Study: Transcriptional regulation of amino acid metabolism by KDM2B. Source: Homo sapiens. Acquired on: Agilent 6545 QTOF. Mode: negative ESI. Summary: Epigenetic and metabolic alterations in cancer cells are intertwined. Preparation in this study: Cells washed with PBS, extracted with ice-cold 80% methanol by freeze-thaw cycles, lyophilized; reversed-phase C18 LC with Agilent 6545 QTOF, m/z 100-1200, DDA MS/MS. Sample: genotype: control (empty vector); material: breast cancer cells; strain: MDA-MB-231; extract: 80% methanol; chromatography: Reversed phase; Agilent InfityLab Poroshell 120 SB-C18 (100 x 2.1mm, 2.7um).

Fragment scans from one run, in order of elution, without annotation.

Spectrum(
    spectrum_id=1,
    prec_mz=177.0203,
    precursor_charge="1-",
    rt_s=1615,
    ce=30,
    MZ=[78.9574,100.0077,101.0036,131.0138,133.0295,141.8674,146.0259,175.0039,177.0199],
    abundance=[0.05,0.13,1.00,0.05,0.18,0.05,0.33,0.20,0.09]
)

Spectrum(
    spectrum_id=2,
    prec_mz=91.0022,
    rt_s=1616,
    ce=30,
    MZ=[65.3882,68.5577,71.9339,75.1828,81.7519,83.3605],
    abundance=[0.75,0.69,1.00,0.74,0.73,0.60]
)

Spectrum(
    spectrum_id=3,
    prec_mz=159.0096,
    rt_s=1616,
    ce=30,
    MZ=[97.0645,100.0080,101.0037,102.9869,115.0191,116.0023,130.9827,143.8480,159.0103],
    abundance=[0.02,0.06,0.16,0.02,0.01,0.01,0.05,0.01,1.00]
)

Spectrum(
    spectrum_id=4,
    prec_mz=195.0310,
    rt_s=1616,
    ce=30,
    MZ=[130.9909,160.8404],
    abundance=[0.06,1.00]
)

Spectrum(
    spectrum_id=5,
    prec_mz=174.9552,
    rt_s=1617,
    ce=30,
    MZ=[72.9918,75.0075,100.0079,101.0037,118.9649,130.9427,145.0287,146.0260,146.9595],
    abundance=[0.21,0.07,0.19,0.39,0.07,0.07,0.21,0.33,1.00]
)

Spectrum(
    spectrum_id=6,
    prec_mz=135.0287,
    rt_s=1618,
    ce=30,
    MZ=[72.9160,75.0075,90.9453,135.0281],
    abundance=[0.45,1.00,0.35,0.88]
)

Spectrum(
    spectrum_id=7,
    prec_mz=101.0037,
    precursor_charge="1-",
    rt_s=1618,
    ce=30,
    MZ=[57.0333,60.8643,72.1549,81.3990,86.5551,101.0037],
    abundance=[0.08,0.06,0.07,0.06,0.08,1.00]
)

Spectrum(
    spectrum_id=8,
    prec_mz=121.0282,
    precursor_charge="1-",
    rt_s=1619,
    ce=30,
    MZ=[59.1395,71.2941,97.7190,117.8333,121.0282],
    abundance=[0.03,0.09,0.06,0.03,1.00]
)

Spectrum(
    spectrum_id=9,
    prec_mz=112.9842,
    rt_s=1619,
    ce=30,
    MZ=[68.9942,112.9837],
    abundance=[1.00,0.05]
)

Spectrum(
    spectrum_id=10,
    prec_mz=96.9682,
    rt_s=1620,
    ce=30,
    MZ=[78.9575,79.9557],
    abundance=[1.00,0.14]
)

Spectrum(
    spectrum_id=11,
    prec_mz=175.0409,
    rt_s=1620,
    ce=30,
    MZ=[72.9917,75.0075,100.0069,101.0038,118.9650,130.9428,145.0288,146.0261,146.9594,175.0414],
    abundance=[0.16,0.06,0.21,0.38,0.10,0.09,0.17,0.45,1.00,0.88]
)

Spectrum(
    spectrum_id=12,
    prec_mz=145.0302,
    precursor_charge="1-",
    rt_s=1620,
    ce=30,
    MZ=[87.0245,89.9588,101.0036,145.0300],
    abundance=[0.17,0.05,0.22,1.00]
)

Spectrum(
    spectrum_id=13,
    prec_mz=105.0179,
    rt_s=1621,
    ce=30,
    MZ=[59.0125,72.9917,75.0074,105.0179],
    abundance=[0.16,0.53,0.11,1.00]
)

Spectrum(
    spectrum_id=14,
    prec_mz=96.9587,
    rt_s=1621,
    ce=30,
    MZ=[78.9575,79.9557,96.9584],
    abundance=[0.38,0.05,1.00]
)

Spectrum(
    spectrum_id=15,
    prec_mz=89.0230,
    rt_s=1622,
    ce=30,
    MZ=[59.0125,60.9916,72.9917,80.9619,89.0233],
    abundance=[0.13,0.15,0.09,0.06,1.00]
)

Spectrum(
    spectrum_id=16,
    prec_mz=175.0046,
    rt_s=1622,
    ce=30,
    MZ=[72.9918,75.0073,100.0079,101.0036,118.9650,130.9426,145.0286,146.0259,146.9594],
    abundance=[0.14,0.06,0.20,0.39,0.08,0.08,0.15,0.37,1.00]
)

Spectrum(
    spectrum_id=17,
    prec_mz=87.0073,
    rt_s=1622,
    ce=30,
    MZ=[87.0075,87.2683],
    abundance=[1.00,0.21]
)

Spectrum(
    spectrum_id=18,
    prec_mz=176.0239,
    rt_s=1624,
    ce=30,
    MZ=[72.9918,78.9574,100.0079,101.0037,118.9648,131.0138,132.0338,133.0295,145.0288,146.0260,146.9593,174.0091],
    abundance=[0.09,0.04,0.30,1.00,0.05,0.07,0.05,0.12,0.10,0.77,0.42,0.05]
)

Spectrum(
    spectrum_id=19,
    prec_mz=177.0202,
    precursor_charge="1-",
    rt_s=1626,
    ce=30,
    MZ=[78.9574,100.0078,101.0037,131.0141,133.0294,141.8672,146.0259,175.0041,177.0198],
    abundance=[0.06,0.11,1.00,0.07,0.17,0.07,0.35,0.20,0.08]
)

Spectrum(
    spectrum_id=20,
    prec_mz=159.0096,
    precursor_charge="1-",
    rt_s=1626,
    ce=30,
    MZ=[97.0645,100.0077,101.0036,102.9879,115.0191,116.0023,130.9822,159.0103],
    abundance=[0.02,0.06,0.17,0.01,0.01,0.01,0.05,1.00]
)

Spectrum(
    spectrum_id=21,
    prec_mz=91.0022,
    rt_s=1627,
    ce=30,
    MZ=[72.9917,81.1967],
    abundance=[1.00,0.73]
)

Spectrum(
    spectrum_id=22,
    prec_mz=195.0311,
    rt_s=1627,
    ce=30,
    MZ=[89.0035,130.9911,160.8404],
    abundance=[0.08,0.10,1.00]
)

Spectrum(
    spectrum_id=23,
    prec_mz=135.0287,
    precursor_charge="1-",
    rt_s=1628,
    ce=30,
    MZ=[75.0075,87.0075,98.0258,107.0350,128.1500,135.0281],
    abundance=[0.93,0.42,0.48,0.54,0.42,1.00]
)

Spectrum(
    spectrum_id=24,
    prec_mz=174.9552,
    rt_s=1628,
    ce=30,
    MZ=[72.9917,75.0075,100.0080,101.0037,118.9649,130.9427,145.0286,146.0262,146.9594],
    abundance=[0.14,0.06,0.18,0.32,0.09,0.06,0.16,0.28,1.00]
)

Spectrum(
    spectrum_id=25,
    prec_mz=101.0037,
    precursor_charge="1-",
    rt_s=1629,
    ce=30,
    MZ=[57.0333,64.0913,92.0393,101.0035],
    abundance=[0.09,0.07,0.07,1.00]
)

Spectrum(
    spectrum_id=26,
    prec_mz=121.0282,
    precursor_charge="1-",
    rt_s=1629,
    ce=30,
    MZ=[50.3993,63.4916,67.9724,71.2941,92.0921,97.7172,121.0282],
    abundance=[0.03,0.03,0.03,0.07,0.03,0.03,1.00]
)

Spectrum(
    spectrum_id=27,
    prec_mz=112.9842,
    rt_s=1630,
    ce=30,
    MZ=[68.9943,112.9850],
    abundance=[1.00,0.05]
)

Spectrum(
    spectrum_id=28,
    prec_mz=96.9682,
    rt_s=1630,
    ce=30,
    MZ=[78.9575,79.9557],
    abundance=[1.00,0.07]
)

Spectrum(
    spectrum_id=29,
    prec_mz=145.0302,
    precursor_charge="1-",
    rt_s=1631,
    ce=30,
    MZ=[76.9400,81.8937,87.0245,101.0035,145.0303],
    abundance=[0.06,0.05,0.21,0.26,1.00]
)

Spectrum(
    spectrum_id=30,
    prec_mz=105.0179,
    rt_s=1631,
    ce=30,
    MZ=[59.0125,72.9917,75.0076,105.0179],
    abundance=[0.19,0.63,0.11,1.00]
)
